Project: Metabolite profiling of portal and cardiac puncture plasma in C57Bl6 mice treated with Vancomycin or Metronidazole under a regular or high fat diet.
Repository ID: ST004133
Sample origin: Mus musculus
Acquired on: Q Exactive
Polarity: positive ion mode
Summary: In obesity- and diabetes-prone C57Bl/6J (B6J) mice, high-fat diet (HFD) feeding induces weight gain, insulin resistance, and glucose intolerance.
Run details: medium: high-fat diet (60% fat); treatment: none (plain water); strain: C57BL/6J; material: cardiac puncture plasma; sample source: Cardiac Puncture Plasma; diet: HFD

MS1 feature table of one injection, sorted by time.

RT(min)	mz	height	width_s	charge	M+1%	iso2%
5.56	387.355	2.1e5	3	1	29	-
5.56	558.727	1.8e5	4	-	-	-
5.57	766.530	2.4e6	4	1	48	-
5.57	385.086	1.9e6	4	1	20	9
5.57	782.598	1.5e6	4	1	46	-
5.57	388.391	4.6e5	3	-	-	-
5.57	361.340	2.7e5	4	1	10	47
5.57	428.246	2.7e5	10	-	-	-
5.57	559.388	2.1e5	6	1	29	-
5.57	389.394	2.0e5	3	1	11	-
5.57	85.393	1.7e5	3	-	-	-
5.58	74.096	1.8e6	3	-	-	-
5.58	130.158	7.7e5	6	-	-	-
5.59	780.581	1.1e6	9	1	49	-
5.59	267.153	4.8e5	7	-	-	-
5.59	639.442	3.7e5	6	2	56	-
5.59	186.075	3.4e5	13	-	-	-
5.59	784.607	2.0e5	6	-	-	-
5.60	728.552	7.6e5	3	1	41	-
5.60	719.495	2.2e5	7	-	-	-
5.60	762.499	1.8e5	4	1	49	-
5.60	394.321	1.7e5	3	1	27	27
5.61	740.516	2.5e6	3	1	45	-
5.61	738.500	1.7e5	3	1	47	-
5.61	726.537	8.0e5	3	1	45	-
5.61	342.370	2.4e5	3	1	22	-
5.61	535.397	2.2e5	4	2	69	-
5.62	74.096	1.9e6	2	-	-	-
5.62	771.560	1.7e5	6	-	-	-
5.62	332.307	3.2e5	6	1	22	-
5.62	307.163	2.1e5	3	-	-	-
5.63	276.068	8.0e5	4	-	-	-
5.63	700.521	5.9e5	3	1	46	-
5.64	745.491	3.6e5	3	1	52	19
5.64	759.601	2.6e5	3	-	-	-
5.64	719.998	2.2e5	8	-	-	-
5.64	82.726	2.1e5	1	-	-	-
5.64	742.532	2.4e6	3	1	46	-
5.64	778.530	1.8e5	3	1	49	-
5.65	366.289	6.1e5	4	1	26	34
5.65	185.127	4.7e5	4	1	11	-
5.65	82.726	2.2e5	2	-	-	-
5.65	539.046	2.0e5	8	3	109	-
5.66	758.597	5.0e5	4	-	-	-
5.66	690.977	2.7e5	3	2	51	-
5.66	173.091	2.6e5	5	-	-	-
5.66	760.612	2.4e5	4	1	42	-
5.66	581.329	2.3e5	3	1	44	-
5.66	226.142	2.1e5	7	-	-	-
5.66	730.568	2.0e6	3	1	44	-
5.66	130.158	9.7e5	4	-	-	-
5.66	732.583	8.4e5	3	1	47	12
5.66	519.699	2.6e5	8	3	84	-
5.66	214.079	1.8e5	33	-	-	-
5.67	717.520	8.3e5	3	-	-	-
5.67	690.475	2.6e5	9	-	-	-
5.67	348.323	2.4e5	6	-	-	-
5.67	610.421	2.1e5	8	2	68	-
5.68	716.516	1.9e6	3	-	-	-
5.68	718.530	5.7e5	3	1	41	12
5.69	571.425	5.9e5	3	2	72	-
5.69	677.241	3.5e5	5	-	-	-
5.69	702.537	3.1e5	4	1	46	-
5.69	270.313	5.2e5	4	1	23	-
5.69	704.552	2.9e5	3	1	47	-
5.70	665.484	3.5e5	3	1	46	13
5.70	173.070	1.7e5	4	-	-	-
5.70	81.017	2.3e6	2	-	-	-
5.70	619.442	3.5e5	3	1	45	14
5.72	340.355	1.7e6	5	1	23	-
5.72	262.178	3.6e5	7	1	19	-
5.72	496.204	3.3e5	9	1	37	-
5.73	553.722	2.1e5	7	3	95	-
5.74	374.339	4.5e5	4	1	31	-
5.74	122.096	3.6e5	66	-	-	-
5.74	254.158	2.9e5	12	-	-	-
5.74	661.455	2.4e5	7	-	-	-
5.74	621.298	2.3e5	4	1	40	-
5.74	500.686	1.7e5	9	-	-	-
5.74	74.096	2.4e6	7	-	-	-
5.74	468.438	5.1e5	4	1	32	7
5.74	361.271	4.8e5	3	1	28	-
5.75	157.060	6.1e5	4	1	7	-
5.75	335.092	2.1e5	4	-	-	-
5.75	256.298	2.4e5	4	1	17	-
5.75	231.082	1.8e5	10	-	-	-
5.76	83.060	6.2e5	9	-	-	-
5.76	242.283	5.7e5	4	1	16	-
5.76	500.352	2.9e5	6	-	-	-
5.76	296.043	2.3e5	20	-	-	-
5.77	557.409	2.8e5	4	1	19	-
5.77	632.435	1.7e5	7	-	-	-
5.77	534.709	1.9e5	7	-	-	-
5.77	365.241	1.8e5	4	1	26	-
5.78	203.051	2.9e5	2	-	-	-
5.78	137.045	2.2e5	1	-	-	-
5.78	342.137	1.7e5	2	-	-	-
5.78	417.072	2.5e5	4	-	-	-
5.78	364.119	1.7e5	2	-	-	-
5.79	314.339	2.0e5	4	-	-	-
5.79	440.407	9.8e5	4	1	31	5
5.79	112.050	5.1e5	5	1	6	-
5.80	346.308	1.8e6	4	1	25	3
5.81	516.191	1.0e6	5	1	29	-
5.81	312.324	3.8e5	7	1	23	-
5.81	286.308	1.7e5	3	1	21	-
5.81	258.107	4.7e5	5	1	12	-
5.81	712.488	2.1e5	8	-	-	-
5.82	173.091	5.6e5	5	1	7	-
5.82	342.137	2.4e5	1	-	-	-
5.82	594.441	1.7e5	3	-	-	-
5.82	228.267	2.0e6	4	1	16	-
5.82	214.252	3.3e5	5	-	-	-
5.82	534.375	2.9e5	8	1	21	-
5.83	342.370	9.6e5	5	1	24	4
5.83	593.438	6.4e5	3	2	67	-
5.83	173.077	2.4e5	21	-	-	-
5.83	388.251	1.5e6	5	1	18	-
5.83	340.391	6.4e5	3	1	25	-
5.83	198.184	4.8e5	73	-	-	-
5.83	515.027	2.4e5	9	-	-	-
5.83	568.396	1.9e5	6	-	-	-
5.84	162.075	2.8e5	5	-	-	-
5.84	372.240	2.1e5	3	1	37	-
5.84	126.054	1.7e5	56	-	-	-
5.84	137.045	2.6e5	1	-	-	-
5.85	358.225	1.9e5	3	1	34	-
5.85	140.053	1.8e5	4	-	-	-
5.87	472.272	6.2e5	8	-	-	-
5.87	258.277	5.7e5	3	1	19	-
5.87	188.053	3.2e5	3	-	-	-
5.87	603.289	2.8e5	3	1	37	-
5.87	379.235	1.8e5	3	1	26	-
5.87	621.298	1.8e5	3	1	30	7
5.87	80.024	8.1e5	21	-	-	-
5.87	337.209	2.0e5	3	-	-	-
5.87	272.256	1.7e5	3	1	22	-
5.87	568.731	1.7e5	7	3	61	-
5.87	203.051	5.0e5	5	1	6	-
5.88	244.077	8.3e5	4	1	9	-
5.88	211.043	1.9e5	6	-	-	-
5.88	312.360	5.7e5	3	1	22	-
5.88	300.287	4.5e5	3	1	21	-
5.88	242.283	3.3e5	3	1	18	-
5.88	515.362	2.2e5	8	-	-	-
5.88	683.467	1.8e5	8	-	-	-
5.89	200.236	1.3e6	4	1	14	-
5.89	186.221	1.2e6	4	1	13	-
5.89	579.422	2.5e5	3	2	63	-
5.89	328.318	2.3e5	3	1	26	-
5.89	549.384	1.8e5	7	-	-	-
5.90	318.277	4.0e5	5	1	22	-
5.90	169.075	2.9e5	3	-	-	-
5.91	302.303	2.9e5	4	1	20	-
5.91	495.680	2.1e5	6	1	7	-
5.91	430.386	3.8e5	3	1	30	-
5.91	314.339	2.1e5	6	1	19	-
5.91	549.050	2.2e5	7	1	21	-
5.92	348.323	6.9e5	6	1	25	-
5.93	570.116	1.7e6	4	1	31	13
5.93	245.184	5.1e5	6	1	12	-
5.93	226.142	2.3e5	6	-	-	-
5.93	246.093	2.3e5	4	-	-	-
5.93	323.194	3.7e5	3	1	19	-
5.94	146.979	1.2e6	6	-	-	-
5.94	112.050	1.0e6	1	-	-	-
5.94	284.329	6.2e5	3	1	20	-
5.95	216.031	7.9e5	4	1	8	-
5.95	560.324	1.8e5	6	-	-	-
5.95	230.246	9.2e5	3	1	14	-
5.95	331.037	4.3e5	4	1	14	11
5.96	615.450	5.8e5	4	2	79	-
5.96	529.703	2.3e5	5	3	75	-
5.96	459.200	4.3e5	3	1	28	-
5.97	231.169	8.2e5	5	1	12	-
5.97	369.136	2.2e5	3	-	-	-
5.97	402.355	2.3e5	3	-	-	-
5.99	339.204	5.3e5	3	1	26	-
5.99	314.303	2.7e5	3	-	-	-
5.99	172.205	2.5e5	3	1	15	-
5.99	137.045	1.9e5	1	-	-	-
5.99	87.055	2.5e5	27	-	-	-
5.99	218.157	1.8e5	6	-	-	-
6.00	626.153	3.9e5	4	1	42	46
6.01	218.047	8.6e5	4	1	9	-
6.01	245.094	8.1e5	5	-	-	-
6.01	509.157	1.1e6	4	1	25	5
6.02	217.153	1.6e6	6	-	-	-
6.02	130.060	4.7e5	7	1	3	-
6.02	282.047	2.8e5	3	-	-	-
6.02	601.435	2.2e5	3	1	20	-
6.02	330.244	2.0e5	3	-	-	-
6.02	320.292	1.9e5	5	1	28	-
6.03	630.164	3.7e5	2	1	33	-
6.03	182.189	2.5e5	4	1	12	-
6.04	186.221	5.0e5	3	1	11	-
6.04	328.228	1.7e5	2	-	-	-
6.04	81.017	1.2e6	10	-	-	-
6.04	465.811	5.8e5	3	1	13	103
6.04	469.807	2.1e5	3	-	-	-
